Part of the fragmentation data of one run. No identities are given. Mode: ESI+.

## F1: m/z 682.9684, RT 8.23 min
679.455 999
679.960 465
175.136 443
117.097 357
115.080 291
651.388 226
157.109 200
593.357 195
535.310 183
678.954 173
679.520 160
103.045 154
625.407 134
681.407 134
361.188 130
656.439 127
87.047 123
233.177 121
477.258 115
303.146 111
625.741 109
389.256 104
231.165 100
447.297 96
643.438 93

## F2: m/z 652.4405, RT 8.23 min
337.273 999
433.240 217
649.436 208
175.137 162
338.277 143
117.094 132
648.911 117
157.125 109
549.333 93
233.179 89
103.046 88
650.412 88
491.297 76
133.088 76
115.082 75
650.738 74
649.900 71
317.163 70
337.232 70
607.366 68
619.406 66
649.187 63
99.084 60
219.128 56
89.068 54
596.729 51
650.086 51
186.129 50
161.083 48
131.075 47
389.253 46

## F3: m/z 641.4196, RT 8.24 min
641.418 999
117.096 58
389.253 32
612.425 32
447.259 30
612.918 30
157.110 26
621.386 24
175.137 23
389.212 21
505.303 21
613.415 21
563.340 20
115.080 20
117.057 16
313.200 16
581.721 15
605.909 15
332.100 14
605.408 14
186.129 13
131.073 13
81.036 13
175.099 13
331.189 12
581.368 12
519.321 11
582.055 10
233.177 10

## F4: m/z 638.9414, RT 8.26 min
175.137 999
117.096 758
612.419 699
612.922 633
447.288 510
447.265 421
117.060 395
389.222 380
635.429 376
563.346 316
331.174 309
621.386 303
233.178 269
505.297 254
157.105 232
331.210 222
99.087 215
313.201 212
176.139 204
115.082 183
635.722 181
186.127 176
255.162 176
637.391 173
545.369 168
314.206 165
448.296 162
636.068 146
133.090 136
157.127 136
636.411 131

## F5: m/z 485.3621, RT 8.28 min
485.363 999
483.386 218

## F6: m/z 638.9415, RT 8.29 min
635.433 999
117.095 779
581.242 683
563.348 672
635.402 650
175.138 640
117.059 588
447.263 551
612.417 543
389.255 524
635.937 504
612.931 483
505.302 456
115.079 430
157.107 407
621.383 366
371.242 360
637.312 345
99.087 343
313.198 321
636.080 315
133.091 313
233.179 275
613.422 275
393.090 269
525.175 261
564.351 245
389.224 241
635.737 238
87.050 228
582.256 197
157.129 195
215.154 195
637.400 195
331.175 193
581.389 177

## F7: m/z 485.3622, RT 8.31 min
485.362 999
483.385 185

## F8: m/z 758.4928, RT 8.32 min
758.493 999
117.096 65
175.137 57
233.179 41
389.252 30
157.110 29
447.292 27
186.130 27
157.127 26
99.086 25
115.081 25
739.446 23
449.235 23
681.403 22
623.361 22
505.336 22
333.157 21
103.046 21
507.280 20
158.078 19
565.319 18
313.200 14
291.216 14
566.332 14
215.148 14
729.993 12
331.215 12
391.197 11
255.163 11
87.051 10
448.299 9
563.372 9
756.520 9
682.414 9
755.961 9

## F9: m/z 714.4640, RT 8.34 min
714.466 999
117.095 57
709.435 31
175.137 30
389.253 25
233.178 25
651.397 23
103.045 21
593.350 20
535.303 19
419.228 19
186.129 18
505.342 17
99.086 16
685.462 16
331.210 15
477.271 13
205.112 13
157.106 12
87.050 12
313.203 12
710.436 11
115.081 11
157.127 11
303.145 8
371.245 7
361.182 7
594.369 7
81.037 7
652.398 7
131.074 7
448.307 7
487.325 6

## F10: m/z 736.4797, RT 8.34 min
736.480 999
175.138 59
233.180 38
117.096 32
389.255 31
335.262 29
347.173 26
521.295 26
695.424 25
337.271 23
103.045 23
447.299 22
696.428 22
405.215 21
463.259 20
186.129 20
579.340 20
637.380 19
157.108 16
115.081 15
331.214 13
313.202 13
505.339 13
133.090 12
679.463 12
707.474 12
707.985 11
87.049 11
255.160 11
165.085 10
371.242 9
163.104 9
291.221 9
438.284 9
215.154 9

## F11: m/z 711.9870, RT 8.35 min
175.138 999
233.178 810
117.095 801
709.444 560
186.129 529
419.232 471
389.259 469
361.186 445
157.108 438
593.353 420
477.272 409
103.045 384
331.214 356
313.203 316
535.309 312
99.086 309
708.466 299
157.128 287
685.470 258
651.391 249
108.091 248
371.244 224
447.295 215
147.070 208
505.338 197
87.050 192
708.963 189
115.081 169
685.957 169
710.435 165
563.369 158
263.152 157
101.099 155
172.094 155
291.223 153
131.073 143

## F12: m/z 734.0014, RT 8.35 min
117.097 999
730.994 504
730.494 491
175.138 482
233.179 450
115.081 403
389.253 383
447.296 377
157.126 362
306.283 351
637.380 333
186.128 314
579.342 291
313.202 290
157.112 259
695.418 257
307.286 249
405.214 236
521.298 236
337.276 229
103.044 224
99.087 220
331.213 212
347.176 206
463.251 199
291.221 196
390.257 185
147.072 173
505.338 171
696.425 170
87.051 166
371.241 148
580.327 146
165.088 133
707.975 131
729.992 127

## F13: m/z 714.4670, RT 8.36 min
714.466 999
117.096 70
175.138 37
477.269 29
593.355 29
709.441 27
389.254 24
157.108 24
186.128 22
103.044 21
651.393 20
361.187 20
447.295 18
331.212 18
233.179 17
419.225 17
115.081 17
99.086 16
313.204 15
535.311 14
147.071 13
291.217 13
685.462 12
710.439 11
429.282 11
215.148 10
255.157 9
306.281 9
505.335 8
594.341 7
652.410 7
686.466 7
685.966 7
448.303 7
679.463 6

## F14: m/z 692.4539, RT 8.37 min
692.453 999
175.137 48
117.096 40
433.242 28
389.254 26
549.326 24
233.177 21
491.282 21
375.202 19
186.127 18
663.447 17
103.044 17
607.367 17
447.299 17
665.408 16
313.202 13
255.161 13
505.336 13
157.109 13
99.086 12
108.091 12
157.128 12
87.050 11
689.461 11
115.079 11
331.212 10
371.249 9
563.368 8
317.163 8
690.454 8
663.956 7
666.413 7
679.464 7
161.084 7

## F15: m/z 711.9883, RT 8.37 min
117.096 999
175.138 661
389.254 542
709.449 538
361.184 518
651.387 511
233.179 445
419.228 422
157.126 406
708.479 400
708.789 390
103.045 372
709.125 368
593.355 313
685.461 312
477.267 297
447.295 293
205.111 276
710.429 276
157.108 275
115.079 270
331.213 270
535.312 260
313.200 254
147.072 219
99.087 212
186.129 212
87.051 198
255.159 170
685.962 168
505.340 158
708.977 153
686.459 152
172.096 143
707.975 135
371.239 125

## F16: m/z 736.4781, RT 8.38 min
736.479 999
175.137 61
117.096 58
103.044 34
157.127 34
447.288 33
405.207 32
389.258 30
157.108 29
637.372 26
463.253 26
579.339 25
99.085 24
347.173 23
521.292 22
233.180 22
337.275 21
313.204 18
115.079 18
186.129 17
563.379 16
331.209 16
108.091 16
87.051 16
215.153 14
429.287 14
163.099 13
165.087 13
289.131 13
554.384 13
525.353 12
638.384 12
506.338 12
733.483 12
390.256 12
147.070 11

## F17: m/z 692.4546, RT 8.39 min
692.454 999
117.097 47
175.137 34
433.244 32
233.177 27
389.255 26
491.289 26
549.326 23
375.203 22
689.457 19
447.297 18
665.406 18
103.045 17
157.107 16
313.198 16
186.128 15
607.365 14
331.214 14
505.337 13
157.127 13
690.458 13
371.246 11
630.417 10
317.160 10
161.086 9
291.219 9
493.293 9
663.447 9
81.037 9
115.082 9
663.953 8
87.049 8
434.243 8
131.076 8
179.101 7
255.158 7

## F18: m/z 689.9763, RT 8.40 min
117.096 999
175.138 731
665.412 511
103.044 497
233.180 464
447.295 430
433.243 412
313.201 405
186.130 391
161.085 388
375.204 370
491.286 365
607.374 358
115.081 349
686.463 341
157.108 338
157.129 333
108.093 329
389.252 328
663.451 317
663.952 308
687.447 306
686.979 290
630.079 282
331.210 264
99.086 250
317.163 246
549.326 241
563.378 241
429.283 226
688.455 197
133.088 190
255.161 190
630.414 190
219.123 183
131.072 171

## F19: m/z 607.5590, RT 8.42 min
369.355 999
370.357 247
606.047 197
389.254 193
285.262 170
243.216 148
179.184 148
117.098 143
257.231 137
447.291 115
123.122 114
95.092 112
149.137 105
109.106 102
137.137 102
163.154 96
135.123 91
371.363 90
505.336 90
203.183 89
217.199 89
175.141 85
151.152 84
259.248 84
189.168 81
604.420 80
229.197 80
177.168 79
205.200 78
161.137 76
147.122 68
191.184 67
215.184 65
233.178 63
387.362 63
107.089 62

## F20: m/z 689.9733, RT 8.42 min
117.097 999
175.139 833
686.470 567
686.965 554
607.372 517
103.044 474
433.249 437
447.292 431
157.126 420
389.253 418
687.452 396
375.199 365
549.330 316
157.109 292
215.149 267
233.176 263
99.085 250
317.158 248
663.951 248
665.401 243
331.209 235
144.082 231
491.286 224
663.449 219
666.414 219
634.747 212
177.117 204
679.471 204
87.048 202
115.079 197
688.414 187
133.090 182
429.290 180
277.166 177
664.453 175
685.949 172

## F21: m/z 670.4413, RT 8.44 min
670.439 999
447.258 52
175.139 41
117.098 37
641.441 34
389.252 27
389.216 24
117.059 24
505.298 24
233.180 23
447.294 21
621.378 21
641.946 21
186.128 20
505.331 18
563.356 18
115.081 16
157.126 15
157.104 15
506.309 14
99.088 14
642.439 14
331.215 13
313.203 11
255.159 11
133.089 10
390.224 10
89.064 10
313.161 9
371.248 9
175.099 9
622.387 8
331.178 8
87.050 8

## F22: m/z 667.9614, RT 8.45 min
665.098 999
664.764 912
665.432 804
117.096 752
175.138 648
447.260 452
389.218 431
563.334 345
641.441 338
621.384 320
665.761 269
115.082 267
664.443 267
117.060 264
505.300 253
108.092 244
313.203 221
233.179 218
157.128 200
99.085 192
186.129 192
331.209 181
157.109 178
641.947 177
506.308 167
87.050 155
622.389 136
234.181 125
144.082 121
619.370 121
642.447 121
131.075 116
371.237 116
664.950 115
666.402 113
175.104 112

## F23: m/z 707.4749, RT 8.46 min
707.472 999
117.097 194
184.079 138
670.443 118
670.940 80
704.440 69
131.075 65
115.081 60
133.091 58
175.136 54
705.451 49
389.251 46
157.127 46
703.948 42
505.327 41
186.132 41
177.117 40
649.768 38
704.935 37
621.382 37
103.046 36
695.462 36
81.037 32
521.338 32
463.290 30
233.183 30
205.112 29
677.457 29
650.430 28
89.066 28
108.092 27
313.196 26
151.101 25
87.050 25
651.392 25
157.109 24

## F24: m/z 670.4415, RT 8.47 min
670.440 999
641.438 45
117.097 44
447.258 31
175.137 30
389.219 28
117.060 26
389.252 24
641.940 22
563.344 21
447.288 21
233.179 21
505.305 18
331.179 17
621.377 17
505.330 16
331.214 14
115.080 14
313.202 13
255.159 11
157.109 11
157.126 11
81.037 11
99.086 10
313.166 10
448.301 9
642.438 9
87.049 9
564.342 9
621.425 9
215.147 8
186.110 8
273.190 8
487.322 8

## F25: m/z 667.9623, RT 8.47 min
665.099 999
665.437 623
664.769 618
117.097 375
175.138 304
665.766 293
641.439 253
233.178 240
505.303 199
447.261 177
313.204 176
641.949 174
157.125 164
621.382 159
389.221 153
563.342 142
117.061 141
447.296 136
389.248 136
664.458 127
186.127 124
642.437 123
99.086 117
115.080 102
175.101 100
371.242 98
664.953 98
331.211 97
666.114 96
108.090 94
87.049 92
291.217 92
131.077 82
331.174 78
564.347 72
610.076 72

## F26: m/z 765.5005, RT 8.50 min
765.500 999
117.096 72
175.138 61
233.178 46
186.128 35
157.126 34
389.255 33
447.294 31
313.205 31
637.381 30
99.086 29
753.462 27
579.332 26
505.341 23
157.110 23
405.215 22
347.172 22
103.044 21
695.424 19
463.254 19
115.081 18
331.212 18
563.379 18
215.150 16
87.051 16
165.088 15
521.291 15
763.499 14
371.237 13
737.500 13
255.159 12
131.076 12
754.454 11
81.037 11
696.428 9
763.010 9

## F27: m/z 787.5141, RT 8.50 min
787.514 999
117.096 70
233.179 65
175.137 61
447.297 42
739.442 37
157.110 36
389.252 35
99.085 34
186.130 33
115.081 31
505.341 25
103.044 24
565.315 23
313.201 21
507.282 21
291.222 20
391.194 20
158.080 20
333.156 19
681.402 19
87.049 19
621.419 18
331.210 17
371.240 16
623.364 16
419.259 16
624.359 15
390.258 15
449.236 15
177.118 15
682.409 15
89.065 14
215.152 13
487.324 13
785.543 13

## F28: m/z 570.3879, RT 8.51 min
117.095 999
567.338 839
393.212 603
175.139 580
505.337 532
447.299 464
115.080 369
371.245 369
87.049 360
568.338 336
133.093 327
509.293 321
389.250 315
331.212 312
313.198 300
411.245 285
570.385 277
412.750 253
527.836 253
429.282 250
99.082 244
177.118 241
563.375 238
353.205 232

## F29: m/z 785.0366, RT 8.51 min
781.522 999
117.095 966
175.138 909
233.179 488
389.251 417
157.128 377
115.079 356
739.456 350
447.294 350
781.019 335
782.022 278
563.372 257
681.406 244
99.087 241
157.111 240
507.281 215
782.519 197
565.321 185
679.461 185
87.051 184
103.044 181
623.368 180
177.119 168
758.514 166
186.129 162
291.219 160
133.090 160
81.037 158
215.150 154
391.195 140
158.079 139
449.237 134
505.315 128
137.111 124
621.416 124
101.104 119

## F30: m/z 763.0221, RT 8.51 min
117.096 999
175.137 668
233.178 415
753.469 327
389.255 314
186.128 292
579.335 292
447.295 285
695.426 265
759.515 260
157.126 251
331.213 245
103.044 241
405.214 225
637.375 222
99.087 213
313.203 204
463.253 195
505.332 183
157.110 176
347.169 168
115.081 152
564.379 152
521.292 144
165.086 133
621.418 128
215.149 125
563.376 124
371.247 120
754.484 119
761.493 104
87.049 102
163.099 102
759.015 102
215.169 101
506.337 101

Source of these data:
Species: Mus musculus
Instrument: impact
Study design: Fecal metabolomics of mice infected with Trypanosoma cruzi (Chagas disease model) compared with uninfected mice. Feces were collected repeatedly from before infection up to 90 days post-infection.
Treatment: Trypanosoma cruzi infection (CL+Luc)
Infection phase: post
Latitude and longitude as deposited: 32.84 N, 117.26 W
Extract: 50% methanol
Health: Chagas disease (infected)
Method: LC-MS C18 positive ESI, maXis Impact
Material: feces
Time: day 64 post-infection
